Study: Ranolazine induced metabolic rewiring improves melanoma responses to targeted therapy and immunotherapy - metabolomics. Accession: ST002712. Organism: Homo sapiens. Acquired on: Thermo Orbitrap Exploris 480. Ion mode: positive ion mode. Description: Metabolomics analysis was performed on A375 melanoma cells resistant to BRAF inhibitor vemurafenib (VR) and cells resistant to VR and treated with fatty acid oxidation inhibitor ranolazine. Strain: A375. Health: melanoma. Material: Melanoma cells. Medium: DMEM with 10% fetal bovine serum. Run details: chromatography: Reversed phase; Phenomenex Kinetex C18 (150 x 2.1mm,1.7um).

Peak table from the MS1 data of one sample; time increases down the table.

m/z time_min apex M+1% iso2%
71.494 3.11 8.1e4 - -
199.180 3.11 7.0e4 - -
746.511 3.11 6.8e4 60 -
726.535 3.11 6.5e4 - -
195.123 3.11 5.9e4 - -
407.756 3.11 5.8e4 - -
166.134 3.11 5.8e4 - -
738.506 3.11 5.7e4 - -
294.155 3.11 5.6e4 - -
142.098 3.11 4.6e4 - -
139.123 3.11 4.2e4 - -
78.384 3.11 4.0e4 - -
482.275 3.11 3.9e4 - -
114.091 3.11 3.7e4 - -
748.585 3.11 3.7e4 62 -
140.082 3.12 7.6e5 - -
87.092 3.12 7.4e5 - -
202.078 3.12 4.6e5 - -
126.103 3.12 4.4e5 - -
111.092 3.12 3.9e5 - -
112.087 3.12 3.1e5 - -
95.061 3.12 2.5e5 - -
69.045 3.12 2.1e5 - -
84.081 3.12 2.0e5 - -
171.149 3.12 1.8e5 10 -
88.076 3.12 1.8e5 - -
70.065 3.12 1.6e5 - -
72.044 3.12 1.3e5 - -
125.107 3.12 1.0e5 - -
71.060 3.12 7.4e4 - -
142.134 3.12 5.3e4 - -
102.092 3.12 4.1e4 - -
144.138 3.12 3.9e4 - -
668.452 3.12 6.2e5 41 -
709.479 3.12 8.9e4 60 -
750.507 3.12 5.4e4 - -
71.382 3.13 2.0e5 - -
706.459 3.13 1.8e5 37 -
670.470 3.13 1.7e5 47 14
175.098 3.13 9.3e4 - -
656.453 3.13 5.0e4 50 -
74.060 3.14 2.0e5 - -
755.484 3.14 1.3e5 47 -
682.468 3.14 8.9e4 - -
128.118 3.14 6.0e5 - -
123.079 3.14 5.5e5 - -
97.076 3.14 5.0e5 - -
99.092 3.14 2.0e5 - -
136.087 3.14 1.4e5 - -
72.081 3.14 1.1e5 - -
101.035 3.14 1.1e5 - -
101.107 3.14 1.0e5 - -
82.053 3.14 9.8e4 - -
227.409 3.14 9.3e4 - -
110.522 3.14 7.7e4 - -
76.039 3.14 6.7e4 - -
86.097 3.14 3.9e4 - -
522.437 3.15 2.3e5 26 -
110.020 3.15 9.2e5 - -
714.214 3.15 1.4e5 - -
90.977 3.15 1.0e5 - -
229.141 3.16 4.7e4 - -
129.066 3.16 8.6e4 - -
136.087 3.17 1.7e5 - -
120.056 3.17 6.8e4 - -
110.522 3.18 7.2e4 - -
586.374 3.19 3.2e5 40 10
328.321 3.19 6.7e4 - -
591.329 3.20 2.3e5 37 -
715.214 3.20 7.7e4 - -
607.303 3.20 6.5e4 41 -
441.189 3.20 5.5e4 - -
612.390 3.20 4.3e4 - -
378.322 3.20 3.8e4 - -
110.522 3.21 6.9e4 - -
140.068 3.21 7.1e4 - -
381.131 3.21 4.8e4 - -
647.392 3.22 6.7e5 - -
359.316 3.22 3.4e5 26 -
341.305 3.22 1.9e5 19 -
248.148 3.22 1.4e5 32 -
268.661 3.22 6.1e4 - -
716.212 3.22 5.2e4 - -
386.275 3.22 3.7e4 - -
128.118 3.22 5.5e5 - -
175.098 3.23 7.8e4 - -
157.050 3.23 3.8e4 - -
862.626 3.24 3.9e4 56 -
110.522 3.24 7.2e4 - -
163.098 3.25 5.4e5 - -
96.068 3.25 2.3e5 - -
103.087 3.25 3.9e4 - -
123.079 3.26 6.5e5 - -
128.118 3.26 5.0e5 - -
112.087 3.26 2.7e5 - -
70.065 3.26 1.3e5 - -
114.103 3.26 8.7e4 - -
101.107 3.26 8.3e4 - -
110.522 3.28 8.3e4 - -
144.982 3.29 5.8e5 - -
128.118 3.29 5.5e5 - -
97.076 3.29 5.2e5 - -
111.092 3.29 4.1e5 - -
110.071 3.29 4.0e5 - -
101.071 3.29 2.8e5 - -
100.063 3.29 1.5e5 - -
100.039 3.29 1.3e5 - -
131.082 3.29 1.2e5 - -
628.195 3.29 9.1e4 44 29
164.118 3.29 5.4e4 - -
203.091 3.29 5.4e4 - -
102.055 3.29 3.8e4 - -
113.107 3.29 1.7e5 - -
179.129 3.29 8.9e4 - -
181.145 3.29 7.5e4 - -
196.156 3.29 5.4e4 - -
208.156 3.29 4.7e4 - -
248.148 3.31 1.9e5 - -
591.330 3.31 4.1e4 - -
386.275 3.32 1.9e5 59 -
565.429 3.32 1.4e5 64 -
406.788 3.32 4.3e4 - -
123.079 3.32 6.9e5 - -
718.575 3.32 1.3e5 - -
770.606 3.32 3.9e4 42 -
79.029 3.33 9.9e4 - -
80.037 3.33 1.2e5 - -
725.531 3.33 2.1e5 28 -
376.342 3.33 1.3e5 18 -
267.268 3.33 9.6e4 22 -
796.076 3.33 5.6e4 - -
813.620 3.33 4.0e4 50 -
746.570 3.34 5.7e5 41 10
739.606 3.34 3.6e5 48 12
735.573 3.34 2.9e5 29 -
84.510 3.34 2.0e5 - -
792.554 3.34 1.8e5 45 -
774.602 3.34 1.6e5 50 14
744.590 3.34 1.5e5 40 -
720.554 3.34 1.2e5 47 13
836.617 3.34 1.2e5 - -
794.606 3.34 1.1e5 64 20
84.621 3.34 9.8e4 - -
751.548 3.34 9.5e4 37 -
87.401 3.34 8.2e4 - -
763.595 3.34 8.2e4 - -
538.520 3.34 6.8e4 43 -
783.069 3.34 6.4e4 - -
776.560 3.34 4.7e4 - -
818.607 3.34 4.5e4 - -
820.622 3.34 3.8e4 61 -
560.501 3.36 1.1e5 35 -
248.649 3.38 4.8e4 - -
123.079 3.39 6.3e5 - -
96.056 3.39 9.9e4 - -
175.098 3.39 6.6e4 - -
110.522 3.39 3.8e4 - -
111.092 3.39 2.4e5 - -
175.098 3.42 9.8e4 - -
685.436 3.42 9.6e4 - -
97.076 3.43 4.4e5 - -
107.061 3.43 1.6e5 - -
129.066 3.43 6.7e4 - -
175.098 3.44 8.1e4 - -
200.093 3.44 7.4e4 - -
134.071 3.44 4.1e4 - -
605.345 3.44 3.8e4 - -
693.398 3.44 6.8e4 - -
268.661 3.44 5.5e4 - -
647.392 3.45 6.8e5 40 9
144.982 3.45 5.7e5 - -
146.980 3.45 2.4e5 - -
643.440 3.45 1.5e5 22 -
140.068 3.45 1.3e5 - -
663.366 3.45 1.1e5 34 -
704.452 3.45 6.1e4 47 -
686.439 3.45 4.9e4 - -
284.295 3.46 1.6e5 - -
110.522 3.48 4.1e4 - -
123.079 3.48 9.2e5 5 3
107.061 3.48 1.6e5 - -
114.103 3.48 9.6e4 - -
100.059 3.48 8.2e4 - -
121.064 3.48 7.6e4 - -
87.092 3.49 6.8e5 4 -
128.118 3.49 5.3e5 - -
163.098 3.49 5.3e5 - -
126.103 3.49 4.5e5 - -
112.087 3.49 3.4e5 - -
153.113 3.49 3.1e5 11 -
70.065 3.49 1.4e5 - -
175.098 3.50 1.1e5 - -
152.082 3.50 7.6e4 - -
739.606 3.50 3.8e4 58 -
227.408 3.51 4.9e5 - -
227.412 3.51 1.1e5 - -
381.298 3.52 8.4e4 - -
757.555 3.54 1.1e5 - -
163.098 3.55 5.7e5 - -
594.494 3.56 8.9e4 33 -
681.448 3.56 6.4e4 40 -
654.437 3.56 5.9e4 - -
597.379 3.56 4.2e4 53 -
635.335 3.56 6.4e5 42 7
97.076 3.56 5.1e5 4 -
126.103 3.56 4.5e5 - -
640.421 3.56 4.2e5 42 -
68.818 3.56 2.4e5 - -
96.068 3.56 2.1e5 - -
68.268 3.56 1.4e5 - -
491.337 3.56 1.1e5 34 -
68.930 3.56 9.2e4 - -
137.082 3.56 7.2e4 - -
68.379 3.56 5.4e4 - -
655.432 3.56 5.1e4 - -
75.158 3.56 4.7e4 - -
108.056 3.56 4.4e4 - -
134.071 3.56 4.4e4 - -
724.490 3.56 3.8e4 - -
628.421 3.56 3.7e4 - -
72.081 3.57 9.6e4 - -
76.039 3.58 9.1e4 - -
727.453 3.58 5.8e4 - -
683.463 3.58 5.0e4 40 -
381.131 3.58 7.4e4 - -
955.591 3.58 6.1e4 64 -
175.098 3.59 1.4e5 - -
188.093 3.59 6.0e4 - -
214.109 3.59 3.7e4 - -
163.098 3.59 5.7e5 - -
161.082 3.59 2.0e5 9 -
190.109 3.59 7.4e4 - -
148.087 3.61 1.1e5 - -
807.571 3.61 1.0e5 - -
115.050 3.61 7.3e4 - -
858.599 3.61 5.6e4 - -
370.355 3.62 3.9e5 15 -
798.541 3.63 5.8e4 - -
578.439 3.63 4.3e4 37 -
126.103 3.63 3.7e5 - -
665.533 3.63 4.9e4 54 -
162.090 3.65 4.6e4 - -
126.103 3.67 3.8e5 - -
157.050 3.67 4.3e4 - -
808.583 3.68 6.1e5 50 -
536.166 3.68 5.3e5 38 23
756.552 3.68 2.2e5 - -
277.128 3.68 2.1e5 16 -
806.567 3.68 2.0e5 - -
832.583 3.68 1.3e5 53 -
86.952 3.68 6.7e4 - -
816.588 3.68 6.0e4 51 -
740.557 3.68 5.5e4 49 -
203.091 3.68 5.4e4 - -
797.587 3.68 5.3e4 - -
294.155 3.68 4.6e4 - -
181.108 3.71 3.8e4 - -
257.267 3.72 4.0e4 - -
114.074 3.73 2.4e5 - -
108.068 3.73 1.1e5 - -
139.123 3.73 3.8e4 - -
70.065 3.73 1.9e5 - -
654.437 3.73 1.7e5 - -
728.456 3.73 9.7e4 - -
125.107 3.73 9.1e4 - -
722.474 3.73 5.8e4 - -
684.467 3.73 4.4e4 - -
127.123 3.73 4.0e4 - -
110.522 3.73 3.9e4 - -
68.818 3.74 2.0e5 - -
681.448 3.74 1.3e5 43 -
175.098 3.74 1.2e5 - -
628.421 3.74 7.5e4 64 -
71.158 3.74 5.3e4 - -
111.020 3.74 1.9e5 - -
75.158 3.74 1.6e5 - -
75.270 3.74 6.8e4 - -
491.337 3.74 5.2e4 - -
68.268 3.74 4.1e5 - -
149.023 3.74 1.9e5 14 -
68.379 3.74 1.6e5 - -
597.379 3.75 3.7e5 33 10
68.049 3.75 9.3e4 - -
470.327 3.75 4.4e4 - -
69.045 3.76 7.9e5 - -
102.128 3.76 7.2e5 - -
279.159 3.76 1.1e5 - -
482.275 3.76 5.4e4 - -
109.022 3.76 4.1e4 - -
179.093 3.76 3.8e5 12 -
95.061 3.76 3.5e5 - -
122.071 3.76 2.6e5 - -
151.098 3.76 2.2e5 - -
138.103 3.76 2.1e5 - -
149.082 3.76 2.0e5 - -
96.068 3.76 1.9e5 - -
176.106 3.76 1.8e5 - -
202.109 3.76 1.7e5 - -
181.145 3.76 1.1e5 - -
179.129 3.76 1.1e5 - -
110.522 3.76 9.1e4 - -
180.124 3.76 8.6e4 - -
120.056 3.76 8.1e4 - -
183.160 3.76 4.5e4 - -
234.097 3.76 3.8e4 - -
220.156 3.76 3.7e4 - -
123.079 3.77 7.3e5 - -
97.076 3.77 6.6e5 - -
125.071 3.77 2.5e5 - -
98.071 3.77 2.3e5 - -
166.098 3.77 2.1e5 - -
136.087 3.77 2.1e5 - -
100.063 3.77 1.9e5 - -
140.118 3.77 1.7e5 - -
96.056 3.77 1.4e5 - -
72.044 3.77 1.3e5 - -
150.103 3.77 1.3e5 - -
109.076 3.77 1.2e5 - -
160.074 3.77 1.1e5 - -
135.079 3.77 1.1e5 - -
192.124 3.77 1.0e5 - -
174.090 3.77 9.2e4 - -
141.102 3.77 3.7e5 - -
127.087 3.77 1.9e5 - -
229.137 3.77 1.4e5 - -
229.141 3.77 1.0e5 - -
184.986 3.77 8.1e4 - -
709.443 3.77 6.9e4 47 -
173.078 3.77 6.4e4 - -
188.958 3.77 6.2e4 - -
299.110 3.78 9.1e5 14 -
88.112 3.78 8.4e5 - -
803.543 3.78 6.8e5 52 16
655.432 3.78 5.4e5 28 -
454.293 3.78 3.0e5 - -
68.818 3.78 2.9e5 - -
243.942 3.78 2.7e5 - -
665.416 3.78 2.3e5 48 -
796.582 3.78 2.3e5 40 -
679.432 3.78 1.8e5 41 -
107.967 3.78 1.6e5 - -
436.342 3.78 1.1e5 - -
481.254 3.78 1.0e5 - -
782.061 3.78 9.9e4 - -
814.536 3.78 9.6e4 - -
790.538 3.78 9.3e4 66 -
785.085 3.78 9.1e4 - -
738.543 3.78 8.2e4 - -
71.382 3.78 8.0e4 - -
116.107 3.78 7.8e4 - -
175.954 3.78 7.4e4 - -
322.186 3.78 6.9e4 - -
116.082 3.78 6.3e4 - -
258.146 3.78 6.1e4 - -
788.521 3.78 5.9e4 - -
117.066 3.78 4.6e4 - -
186.981 3.78 3.9e4 - -
393.298 3.78 8.0e5 23 -
216.923 3.78 7.4e5 - -
850.555 3.78 5.7e5 54 -
768.552 3.78 5.3e5 56 25
115.123 3.78 5.3e5 - -
724.528 3.78 4.6e5 45 -
352.898 3.78 3.8e5 - -
420.885 3.78 3.6e5 - -
750.544 3.78 3.1e5 55 -
217.105 3.78 2.7e5 - -
218.920 3.78 2.6e5 - -
742.538 3.78 2.6e5 - -
488.873 3.78 2.5e5 - -
876.571 3.78 2.5e5 37 -
213.142 3.78 2.5e5 - -
194.118 3.78 2.4e5 - -
832.583 3.78 2.3e5 - -
610.184 3.78 2.0e5 46 -
792.554 3.78 2.0e5 77 -
194.115 3.78 1.8e5 - -
556.860 3.78 1.8e5 - -
354.895 3.78 1.7e5 - -
766.539 3.78 1.6e5 - -
918.542 3.78 1.4e5 58 -
764.522 3.78 1.4e5 44 -
746.510 3.78 1.4e5 - -
284.910 3.78 1.3e5 - -
772.526 3.78 1.3e5 64 -
448.291 3.78 1.2e5 - -
422.882 3.78 1.1e5 - -
206.140 3.78 1.1e5 - -
692.835 3.78 1.0e5 - -
245.100 3.78 9.8e4 - -
383.204 3.78 9.5e4 - -
836.540 3.78 8.3e4 - -
848.539 3.78 8.2e4 - -
320.256 3.78 7.4e4 - -
365.194 3.78 6.6e4 - -
722.513 3.78 6.5e4 - -
749.531 3.78 6.5e4 - -
774.544 3.78 6.3e4 - -
738.506 3.78 6.3e4 - -
170.118 3.78 6.1e4 - -
